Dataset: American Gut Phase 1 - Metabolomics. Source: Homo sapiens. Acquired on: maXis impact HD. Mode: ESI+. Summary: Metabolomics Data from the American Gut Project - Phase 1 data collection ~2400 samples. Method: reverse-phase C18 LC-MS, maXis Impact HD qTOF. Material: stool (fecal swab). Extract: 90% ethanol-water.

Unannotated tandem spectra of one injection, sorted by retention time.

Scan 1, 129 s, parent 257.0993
+++, above 30% of base peak: 257.1004
++, 5-30%: 89.0507, 117.0906, 123.0118, 165.9105, 175.9703, 189.0215, 190.9807, 193.0679, 221.9639, 232.9242, 233.0087, 234.9483, 238.8665, 239.1449, 241.0386, 247.9200, 254.9568
+, below 5%: 192.8809

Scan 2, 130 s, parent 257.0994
+++, above 30% of base peak: 257.0991
++, 5-30%: 101.0730, 125.0968, 215.8460, 227.0070, 229.0049, 240.1445
+, below 5%: 156.1801, 169.9920, 211.1449, 214.9046

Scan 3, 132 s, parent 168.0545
+++, above 30% of base peak: 168.0537
++, 5-30%: 84.9581, 88.0207, 97.0286, 103.9734, 105.9621, 116.9638, 125.9481, 125.9877, 126.0452, 131.9724, 135.0495, 138.9623, 139.1102, 143.9772, 145.0088, 146.0414, 147.0374, 148.9692, 158.9878, 159.0316, 160.9880

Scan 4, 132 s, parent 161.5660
+++, above 30% of base peak: 126.0453, 139.0521, 148.0563
++, 5-30%: 91.0210, 114.9462, 137.0078, 139.9808, 142.9985, 145.0182

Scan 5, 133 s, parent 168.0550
+++, above 30% of base peak: 84.9596, 168.0531
++, 5-30%: 113.0355, 125.9855, 126.0435, 136.9573, 139.0527, 146.0429, 155.0432, 161.9957
+, below 5%: 103.0331, 116.9638, 135.0513, 141.9934, 143.9977, 147.0435, 148.0634, 151.0921

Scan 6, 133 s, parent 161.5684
+++, above 30% of base peak: 126.0436, 139.0521, 145.0180, 148.0574
++, 5-30%: 113.0343, 124.9885, 140.9506, 141.0488, 150.1719, 156.9735, 159.9413

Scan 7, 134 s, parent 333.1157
+++, above 30% of base peak: 275.1079, 333.1179
++, 5-30%: 112.0879, 142.1270, 154.0843, 163.1218, 164.8697, 177.0454, 182.9919, 227.2045, 247.0884, 257.1557, 291.1273, 315.0974, 328.9491, 331.1865
+, below 5%: 132.8850, 168.0986, 203.1345, 251.0844, 277.0932, 284.1375, 311.0882

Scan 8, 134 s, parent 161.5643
+++, above 30% of base peak: 113.0349, 116.9689, 126.0421, 139.0527, 139.9615
++, 5-30%: 100.9891, 113.9602, 134.9795, 135.0690, 139.9829, 148.0518

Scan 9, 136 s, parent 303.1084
+++, above 30% of base peak: 91.0631, 171.0318, 199.1679, 218.0460, 221.8754, 240.0945, 259.0821, 262.9120, 301.0747, 303.1044
++, 5-30%: 132.1009, 145.1009, 166.9792, 201.0256, 203.0060, 235.9660, 262.8503, 274.8957, 279.8971, 281.0133, 284.1620, 292.9172

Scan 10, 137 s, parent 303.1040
+++, above 30% of base peak: 303.1044
++, 5-30%: 105.0292, 116.0724, 118.0165, 119.9465, 125.0932, 171.0310, 176.9627, 192.8637, 200.0856, 212.9051, 213.0294, 225.0633, 235.0512, 240.0431, 242.1125, 244.1489, 253.1038, 256.0258, 256.9005, 279.9855, 293.9673

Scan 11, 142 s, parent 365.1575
+++, above 30% of base peak: 363.1614, 365.1562
++, 5-30%: 305.1558
+, below 5%: 306.1663

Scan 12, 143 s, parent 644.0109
+++, above 30% of base peak: 644.0135
++, 5-30%: 124.0686, 140.9108, 246.0276, 248.9856, 268.8632, 292.0361, 321.1277, 365.1587, 433.1256, 451.7070, 469.1969, 496.4590, 528.1724, 543.0135, 553.0317, 559.3152, 563.0092, 597.9602, 601.9215, 602.0226, 621.0186, 622.0157, 637.9512, 641.0060, 641.0866, 641.4927
+, below 5%: 221.0382, 285.9455, 304.8840, 347.7698, 411.1324, 538.9617, 568.0819, 639.9537, 642.2523

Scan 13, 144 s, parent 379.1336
+++, above 30% of base peak: 377.1398, 379.1297
++, 5-30%: 115.9583, 133.9743, 146.0206, 155.0129, 181.8645, 205.0173, 206.0778, 212.9835, 213.0333, 213.0889, 219.8490, 226.9924, 227.1252, 233.0630, 236.9697, 247.0798, 265.0953, 267.1789, 277.0913, 303.1097, 316.9095, 319.1459, 321.1124, 323.1208, 328.0099, 361.1255, 361.8746, 363.1471, 369.6591, 376.8910, 376.9415, 377.0421, 377.0959
+, below 5%: 364.0645

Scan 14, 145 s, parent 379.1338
+++, above 30% of base peak: 377.1414, 379.1341
++, 5-30%: 115.9604, 277.0885, 319.1354, 377.0836
+, below 5%: 118.9594, 145.0157, 149.0120, 163.9071, 177.0494, 190.0483, 221.0718, 227.1889, 233.0628, 259.0827, 265.0820, 269.1840, 281.9854, 291.1292, 295.7999, 308.1167, 311.0701, 320.1279, 321.1314, 322.1515, 323.4004, 338.1841, 339.2147, 358.9739, 369.0326, 377.2012

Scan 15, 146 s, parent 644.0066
+++, above 30% of base peak: 641.0104, 644.0090
++, 5-30%: 85.0184, 135.0803, 149.0078, 171.1143, 183.9593, 203.0208, 238.0472, 240.8342, 247.2988, 265.9452, 268.9093, 330.8563, 350.9452, 400.9510, 407.9818, 439.9717, 474.5366, 475.2223, 491.7309, 504.3241, 514.5790, 519.0020, 530.1858, 535.1401, 539.6887, 551.1924, 577.8303, 598.2299, 601.2602, 602.0130, 605.0428, 640.9581, 641.2638, 641.5018

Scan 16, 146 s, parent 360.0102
+++, above 30% of base peak: 341.1768
++, 5-30%: 89.0564, 102.9849, 103.0090, 103.0395, 130.9985, 133.0869, 174.0186, 175.0995, 177.1153, 183.1127, 187.9762, 207.1224, 219.0368, 221.1363, 235.1143, 238.9217, 254.0756, 256.2280, 268.9182, 295.1698, 297.1654, 297.7961, 298.1247, 303.1374, 305.1577, 310.8354, 312.9257, 313.0158, 337.0662, 337.8923, 340.9677, 342.1849, 343.1758, 349.8887

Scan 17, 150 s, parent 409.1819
+++, above 30% of base peak: 407.1872, 409.1853
+, below 5%: 124.0204, 275.1099, 345.8504

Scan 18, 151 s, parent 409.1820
+++, above 30% of base peak: 407.1893, 409.1834
++, 5-30%: 349.1829
+, below 5%: 186.9992, 383.9948

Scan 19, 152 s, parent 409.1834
+++, above 30% of base peak: 407.1885
++, 5-30%: 349.1837, 409.1866

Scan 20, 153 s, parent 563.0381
+++, above 30% of base peak: 293.0119
++, 5-30%: 294.0148, 295.0084, 481.2611
+, below 5%: 136.0615, 148.8954, 158.0108, 194.9425, 201.9528, 230.9888, 237.0199, 251.9231, 271.0300, 297.1238, 298.3368, 311.0233, 326.9889, 335.8945, 344.9955, 346.0746, 357.0996, 363.0147, 373.1077, 390.3644, 424.5103, 425.0275, 466.0057, 482.2648, 507.9282, 561.2239

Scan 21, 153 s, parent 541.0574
+++, above 30% of base peak: 156.0108, 271.0312
++, 5-30%: 272.0350, 273.0304
+, below 5%: 83.0106, 133.0869, 157.0163, 182.1958, 234.0839, 287.9471, 400.4267, 438.9675, 477.2275, 502.1148

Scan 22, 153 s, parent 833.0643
+++, above 30% of base peak: 293.0142
++, 5-30%: 294.0109, 295.0136, 563.0415, 565.0257
+, below 5%: 124.0235, 139.8244, 159.1203, 175.0291, 265.9874, 269.1219, 296.0070, 311.0273, 405.1134, 443.0075, 482.4158, 488.5712, 525.1359, 562.8577, 564.0445, 586.8075, 628.7269, 665.8312, 685.0019, 738.2220, 768.3637, 794.8943

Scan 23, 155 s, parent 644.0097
+++, above 30% of base peak: 644.0116
++, 5-30%: 99.9821, 173.1753, 283.8539, 303.0867, 479.0931, 518.0063, 519.0132, 535.0072, 559.1969, 572.9724, 640.9996
+, below 5%: 158.8826, 252.9006, 301.9557, 310.9512, 362.9646, 394.1901, 395.9813, 416.7179, 455.9824, 490.5470, 506.4840, 508.6958, 522.0392, 533.6741, 533.9475, 536.3621, 537.8506, 541.0743, 602.0352, 603.0533, 613.0065, 637.9411, 640.3276, 642.2606

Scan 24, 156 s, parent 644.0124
+++, above 30% of base peak: 641.0003, 644.0086
++, 5-30%: 180.1051, 189.0427, 193.9580, 234.0928, 253.0651, 255.0503, 275.0895, 278.7806, 289.9483, 328.9170, 341.9403, 344.9974, 363.3728, 366.8776, 381.1746, 388.8710, 419.1709, 425.2086, 462.1671, 466.2709, 467.1018, 482.2621, 511.8511, 517.9413, 522.4401, 531.7704, 541.2374, 544.6054, 579.8606, 600.9374, 602.0233, 641.2611, 641.5221, 642.0118

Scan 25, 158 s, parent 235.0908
+++, above 30% of base peak: 147.0370, 235.0921
++, 5-30%: 108.9505, 109.0098, 114.9599, 116.9650, 125.0239, 132.9757, 138.0311, 160.0453, 160.9888, 161.0630, 170.9551, 175.9187, 177.9782, 179.0009, 181.0054, 182.0567, 183.0643, 193.9225, 194.8922, 205.0142, 207.0173, 208.0587, 212.0878, 213.0772, 215.9087, 217.9513, 222.0131, 223.0221, 224.0271, 232.0322

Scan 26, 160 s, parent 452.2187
+++, above 30% of base peak: 393.2101, 452.2176
++, 5-30%: 394.2091

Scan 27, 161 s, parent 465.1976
+++, above 30% of base peak: 465.1959
++, 5-30%: 407.1930
+, below 5%: 111.0798, 145.0135, 186.9972, 205.0147, 221.1389, 223.0297, 236.9987, 288.9647, 294.1119, 295.1573, 296.9802, 301.0558, 315.9865, 336.9448, 345.1558, 345.9298, 349.1767, 371.2284, 372.9821, 385.2209, 392.0280, 404.3493, 408.1924, 409.9822, 430.1885, 463.3001

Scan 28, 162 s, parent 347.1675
+++, above 30% of base peak: 347.1667
++, 5-30%: 166.9857, 224.0324, 340.0782, 345.1533
+, below 5%: 100.9934, 137.0959, 148.9666, 184.0766, 203.0066, 206.0016, 223.0214, 229.9185, 239.0305, 251.0230, 253.0302, 257.0848, 259.0765, 262.8926, 278.0630, 279.0125, 284.0848, 287.0197, 287.1336, 295.3131, 298.0175, 299.8894, 303.0287, 306.0278, 320.9618, 325.1918, 331.1219, 332.1861, 345.0768

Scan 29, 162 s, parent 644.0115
+++, above 30% of base peak: 641.0056, 644.0134
++, 5-30%: 155.0736, 156.0896, 185.0756, 239.0720, 274.1776, 292.8666, 309.9896, 319.8286, 352.9663, 356.1049, 411.9147, 467.0035, 493.9335, 530.6783, 533.1115, 541.9882, 561.2701, 572.7301, 581.4528, 582.0157, 601.0300, 602.0251, 602.0719, 622.0131, 630.8102, 641.5163, 642.0238
+, below 5%: 271.9317, 310.0468, 440.2398, 455.9906, 509.1859, 585.7000, 604.9836

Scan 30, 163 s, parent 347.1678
+++, above 30% of base peak: 347.1696
++, 5-30%: 132.1076, 136.0728, 165.1296, 187.0284, 208.9679, 215.1808, 220.8997, 221.0193, 237.0412, 279.0271, 287.1092, 288.9894, 310.0466, 315.1047, 315.3767, 320.1612, 324.0131, 324.8138, 335.3755, 345.1186, 345.1423
+, below 5%: 282.9734, 308.0625

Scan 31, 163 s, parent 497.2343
+++, above 30% of base peak: 495.2424, 497.2340
+, below 5%: 130.0665, 173.0689, 188.1108, 320.3416, 343.3285, 358.9549, 393.2107, 416.9349, 422.8326, 451.2207, 453.2257, 472.0197, 484.9414

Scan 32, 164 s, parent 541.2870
+++, above 30% of base peak: 497.2248
++, 5-30%: 111.0069, 124.9866, 144.0937, 163.0303, 189.0428, 231.0480, 233.0699, 251.0793, 252.0960, 347.1320, 365.1441, 384.7762, 409.1763, 423.7339, 433.1825, 449.0941, 453.1929, 454.1921, 469.5466, 479.4103, 481.1887, 481.2741, 496.8895, 498.1702, 521.8247, 523.2687, 538.2278, 538.2591, 539.2805, 539.3219
+, below 5%: 183.0946, 277.0922, 278.1098, 321.0889, 334.9177

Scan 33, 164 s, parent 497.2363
+++, above 30% of base peak: 495.2411, 497.2360
+, below 5%: 275.1060, 311.0719, 364.9140, 424.0311, 475.0985, 495.3014

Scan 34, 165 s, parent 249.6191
+++, above 30% of base peak: 145.0163, 161.0650, 189.0424, 227.1040, 233.0681
++, 5-30%: 76.0743, 81.0712, 126.0451, 139.0528, 142.9982, 148.0553, 154.0660, 163.0290, 168.9197, 171.0444, 174.0748, 180.9454, 183.0410, 183.0770, 204.0866, 205.0881, 207.0524, 216.0919, 218.1020, 218.1272, 228.1050, 240.1125
+, below 5%: 124.0745, 137.9645, 160.0563, 167.9185, 208.0617

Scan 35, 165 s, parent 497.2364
+++, above 30% of base peak: 495.2407, 497.2375
++, 5-30%: 437.2333

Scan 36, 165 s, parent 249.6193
+++, above 30% of base peak: 163.0278, 205.0916, 207.0534, 227.1049, 233.0714
++, 5-30%: 89.0576, 90.0569, 95.0868, 99.9864, 103.0385, 107.0831, 117.0387, 119.0011, 125.0981, 125.9919, 126.0425, 139.0511, 145.0185, 161.0641, 166.9981, 174.0735, 175.1355, 183.0780, 188.0652, 189.0408, 191.1083, 203.2283, 205.0382, 207.9835, 218.1462, 225.0591, 229.1014, 234.0730, 234.9973, 241.0313

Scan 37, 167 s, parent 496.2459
+++, above 30% of base peak: 437.2356, 496.2446
++, 5-30%: 438.2413
+, below 5%: 180.1044, 201.0347, 215.1760, 229.1007, 231.0851, 251.0016, 253.0823, 277.9799, 279.9529, 283.7888, 301.9461, 313.1438, 314.0415, 326.9619, 330.2613, 334.7833, 337.2284, 343.7149, 437.5006, 438.0560, 438.1937, 438.9328, 439.2397, 448.9769, 452.8762, 493.2873

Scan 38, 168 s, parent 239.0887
+++, above 30% of base peak: 239.0890
++, 5-30%: 81.0703, 105.0423, 110.9771, 123.9558, 133.0829, 134.9014, 195.1236, 216.9123, 223.1084
+, below 5%: 135.9036, 173.9785, 193.1059, 227.8612

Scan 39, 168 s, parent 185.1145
+++, above 30% of base peak: 185.1137
++, 5-30%: 89.9407, 97.9692, 107.9481, 113.9620, 114.9538, 125.9829, 127.9723, 128.9582, 139.9876, 144.9699, 160.9734, 161.9447, 161.9804, 163.1192, 179.9544

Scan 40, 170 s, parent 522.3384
+++, above 30% of base peak: 89.0593, 133.0856, 503.3063, 520.3328
++, 5-30%: 177.1117, 221.1387, 504.3076, 522.3377
+, below 5%: 87.0434, 131.0698, 134.0883, 175.0970, 178.1147, 265.1665, 283.1725, 309.1905, 353.2164, 459.2818, 505.3109
